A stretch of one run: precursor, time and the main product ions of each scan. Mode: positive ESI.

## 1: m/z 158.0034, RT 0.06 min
peak,m/z,abundance
1,53.040,6
2,53.940,3
3,54.948,4
4,55.935,77
5,69.071,2
6,70.943,8
7,70.959,2
8,71.930,3
9,72.938,12
10,78.998,13
11,88.953,5
12,88.969,6
13,89.941,2
14,90.948,9
15,95.050,4
16,97.008,59
17,106.993,46
18,107.951,5
19,111.969,14
20,125.003,100
21,125.962,6
22,128.951,21
23,129.979,5
24,135.946,14
25,141.018,3
26,146.962,17
27,153.956,10

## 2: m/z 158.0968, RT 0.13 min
peak,m/z,abundance
1,53.040,5
2,54.948,3
3,55.935,71
4,70.943,5
5,71.930,2
6,72.938,12
7,78.998,14
8,88.953,2
9,88.969,5
10,90.948,7
11,95.050,5
12,95.086,3
13,97.008,59
14,106.993,48
15,107.951,4
16,111.969,10
17,112.077,2
18,125.003,100
19,125.961,7
20,128.951,19
21,129.979,4
22,135.946,13
23,141.000,2
24,141.018,6
25,146.962,14
26,153.957,7
27,158.097,52

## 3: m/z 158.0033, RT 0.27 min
peak,m/z,abundance
1,53.039,7
2,54.948,3
3,55.935,44
4,70.943,5
5,72.938,6
6,78.998,14
7,88.969,4
8,90.948,5
9,95.050,3
10,95.086,2
11,97.008,59
12,106.992,49
13,107.951,3
14,111.969,8
15,112.076,3
16,125.003,100
17,125.961,3
18,128.951,11
19,129.979,3
20,135.946,8
21,141.018,3
22,146.962,9
23,153.956,4
24,158.003,3

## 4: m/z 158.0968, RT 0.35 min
peak,m/z,abundance
1,53.040,7
2,54.948,3
3,55.935,66
4,70.943,5
5,72.938,11
6,78.998,15
7,88.953,2
8,88.969,5
9,90.949,7
10,95.050,4
11,95.086,2
12,97.008,67
13,106.993,48
14,107.951,3
15,111.969,7
16,112.076,2
17,125.003,100
18,125.961,4
19,128.951,19
20,129.979,2
21,135.946,10
22,141.000,3
23,141.018,5
24,146.962,12
25,153.956,7
26,158.097,57

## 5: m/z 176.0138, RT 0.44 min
peak,m/z,abundance
1,55.935,45
2,72.938,7
3,78.998,12
4,88.969,5
5,90.949,5
6,97.008,47
7,102.056,3
8,106.993,53
9,107.951,4
10,125.003,100
11,125.961,5
12,128.951,23
13,130.065,3
14,135.946,11
15,146.962,17
16,148.019,2
17,153.956,8
18,158.003,26
19,158.962,4
20,160.880,2
21,176.014,11

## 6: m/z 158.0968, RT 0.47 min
peak,m/z,abundance
1,53.039,6
2,55.935,57
3,70.943,4
4,71.930,2
5,72.938,9
6,78.998,14
7,88.969,3
8,90.948,5
9,95.050,4
10,95.086,3
11,97.008,61
12,106.993,45
13,107.951,5
14,111.969,7
15,112.076,3
16,125.003,100
17,125.961,4
18,128.951,16
19,129.979,3
20,135.946,8
21,141.018,5
22,146.962,11
23,153.956,4
24,158.097,48

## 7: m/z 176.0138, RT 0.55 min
peak,m/z,abundance
1,55.935,46
2,72.938,6
3,78.998,10
4,88.969,8
5,90.948,6
6,97.008,44
7,105.936,2
8,106.993,55
9,107.951,3
10,125.003,100
11,125.962,5
12,128.951,25
13,130.065,4
14,135.946,13
15,146.961,15
16,148.019,2
17,153.956,6
18,158.003,25
19,158.962,6
20,176.014,15

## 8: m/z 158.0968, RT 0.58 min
peak,m/z,abundance
1,53.040,6
2,54.948,2
3,55.935,54
4,70.943,4
5,72.938,10
6,78.998,14
7,88.953,2
8,88.969,4
9,90.948,6
10,95.050,5
11,95.086,2
12,97.008,59
13,106.993,44
14,107.951,4
15,111.969,9
16,112.076,3
17,123.946,2
18,125.003,100
19,125.961,5
20,128.951,14
21,129.979,4
22,135.946,8
23,141.019,5
24,146.962,10
25,153.956,5
26,158.097,46

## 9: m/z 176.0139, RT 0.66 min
peak,m/z,abundance
1,55.935,47
2,70.959,3
3,72.938,7
4,78.998,8
5,88.969,7
6,90.949,5
7,97.008,44
8,106.993,47
9,107.951,3
10,125.003,100
11,125.961,6
12,128.951,25
13,130.066,2
14,135.946,10
15,146.962,19
16,148.018,2
17,153.956,8
18,158.003,25
19,158.060,2
20,158.962,4
21,176.014,11

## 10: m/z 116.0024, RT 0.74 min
peak,m/z,abundance
1,56.966,80
2,70.066,100
3,114.076,4

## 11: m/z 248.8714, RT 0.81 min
peak,m/z,abundance
1,105.106,4
2,112.896,79
3,114.894,100
4,116.892,15
5,119.019,5
6,129.003,4
7,143.018,7
8,147.014,6
9,160.061,5
10,161.064,5
11,173.030,5
12,189.026,9
13,191.040,61
14,191.076,5
15,212.852,7

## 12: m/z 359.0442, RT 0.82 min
peak,m/z,abundance
1,62.983,26
2,132.004,10
3,134.019,2
4,138.053,2
5,146.019,5
6,160.034,1
7,189.061,2
8,197.976,1
9,199.991,9
10,204.025,7
11,226.007,3
12,240.941,1
13,243.035,2
14,255.034,5
15,257.048,6
16,269.049,31
17,271.063,1
18,283.027,2
19,287.059,5
20,301.039,9
21,359.044,100

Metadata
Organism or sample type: Mus musculus
Acquired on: Q Exactive
Preparation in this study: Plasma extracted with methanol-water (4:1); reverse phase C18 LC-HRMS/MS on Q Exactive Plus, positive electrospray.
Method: C18 positive, Q Exactive Plus
Extract: methanol-water (4:1)
Health: healthy
Strain: C57Bl/6j
Material: blood plasma
Treatment: antibiotics
Dataset: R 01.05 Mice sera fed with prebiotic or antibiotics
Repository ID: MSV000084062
